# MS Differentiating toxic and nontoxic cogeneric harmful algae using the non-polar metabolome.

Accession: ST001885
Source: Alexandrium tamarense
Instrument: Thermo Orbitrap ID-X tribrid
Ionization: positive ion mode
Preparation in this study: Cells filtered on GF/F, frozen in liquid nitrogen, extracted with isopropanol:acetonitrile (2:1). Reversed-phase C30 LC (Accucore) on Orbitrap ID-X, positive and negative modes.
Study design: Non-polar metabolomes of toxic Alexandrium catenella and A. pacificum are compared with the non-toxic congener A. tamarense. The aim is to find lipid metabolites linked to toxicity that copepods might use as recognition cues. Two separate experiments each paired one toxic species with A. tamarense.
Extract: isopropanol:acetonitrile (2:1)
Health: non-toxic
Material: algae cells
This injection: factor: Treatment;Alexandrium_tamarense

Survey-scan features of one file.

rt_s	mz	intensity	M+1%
346	1012.637	4.1e5	65
346	584.561	3.7e5	46
346	766.577	1.8e6	52
346	1900.071	6.5e5	148
346	1965.193	6.3e5	145
346	1846.062	6.3e5	124
346	1029.518	4.6e5	-
346	1054.684	3.7e5	95
347	910.523	7.4e5	39
347	1029.654	7.1e5	35
347	964.531	4.4e5	31
347	1979.209	4.1e5	134
347	794.608	3.3e5	67
347	686.572	4.3e5	32
348	1038.739	2.6e6	74
348	1108.817	2.3e6	93
348	1122.833	1.9e6	63
348	1066.771	1.5e6	69
348	1030.521	4.0e5	29
349	566.551	2.5e6	45
349	548.540	8.4e5	39
349	588.533	5.9e5	45
349	1043.695	5.1e5	88
350	806.591	6.3e5	54
350	653.656	3.9e5	37
351	998.598	4.8e5	79
351	644.561	3.4e5	53
351	758.222	2.2e6	52
352	568.530	5.2e5	51
352	523.472	3.9e5	37
352	984.606	1.7e6	79
352	1208.003	5.4e5	84
353	615.496	2.0e6	42
353	575.503	3.6e5	42
353	974.539	5.8e5	65
353	507.525	5.7e5	28
353	594.630	4.4e5	-
354	493.408	3.6e5	-
358	865.512	5.7e5	64
358	762.603	3.2e5	48
359	958.771	1.3e6	62
360	972.786	8.0e5	62
360	916.724	6.1e5	56
360	888.693	5.3e5	60
360	893.648	3.6e5	57
361	917.579	4.6e5	59
364	1084.839	3.8e5	70
365	1008.786	2.2e6	74
365	943.663	6.1e5	74
365	1022.802	1.5e6	70
365	938.708	1.2e6	68
365	966.739	1.0e6	64
366	1166.754	5.2e5	67
366	393.298	3.6e5	-
367	651.532	3.6e5	51
368	646.577	6.3e5	43
368	590.548	2.3e6	35
368	655.671	8.1e5	43
368	669.687	5.4e5	46
368	613.624	4.0e5	43
368	674.608	3.6e5	42
369	709.586	4.5e5	56
370	892.535	3.1e5	66
370	687.604	6.3e5	41
370	774.709	3.8e5	53
370	1214.829	3.4e5	75
371	666.687	2.4e6	47
371	652.672	2.4e6	42
371	610.625	1.1e6	42
371	820.606	6.9e5	42
371	1404.913	5.5e5	81
371	1934.150	5.1e5	170
372	966.572	2.5e6	-
372	989.561	1.6e6	73
372	907.522	1.2e6	65
372	1082.715	3.1e5	81
372	1415.806	3.1e5	70
372	1057.686	5.6e5	40
372	1071.701	4.8e5	35
372	1432.832	3.5e5	74
372	636.556	3.5e5	43
373	882.551	5.3e5	57
373	1116.771	3.4e5	78
375	837.517	6.3e5	78
377	1060.818	6.7e5	69
377	1074.833	4.7e5	64
377	990.739	3.5e5	65
378	925.488	9.3e5	83
378	1030.603	5.6e5	83
379	943.499	3.2e6	73
379	959.494	1.8e6	69
379	1044.619	3.5e5	75
380	965.481	4.3e5	82
380	880.703	3.2e5	52
380	691.527	1.2e6	47
380	908.755	8.3e5	58
380	984.786	7.8e5	65
380	714.603	5.4e5	45
380	998.802	5.0e5	67
380	922.771	4.7e5	65
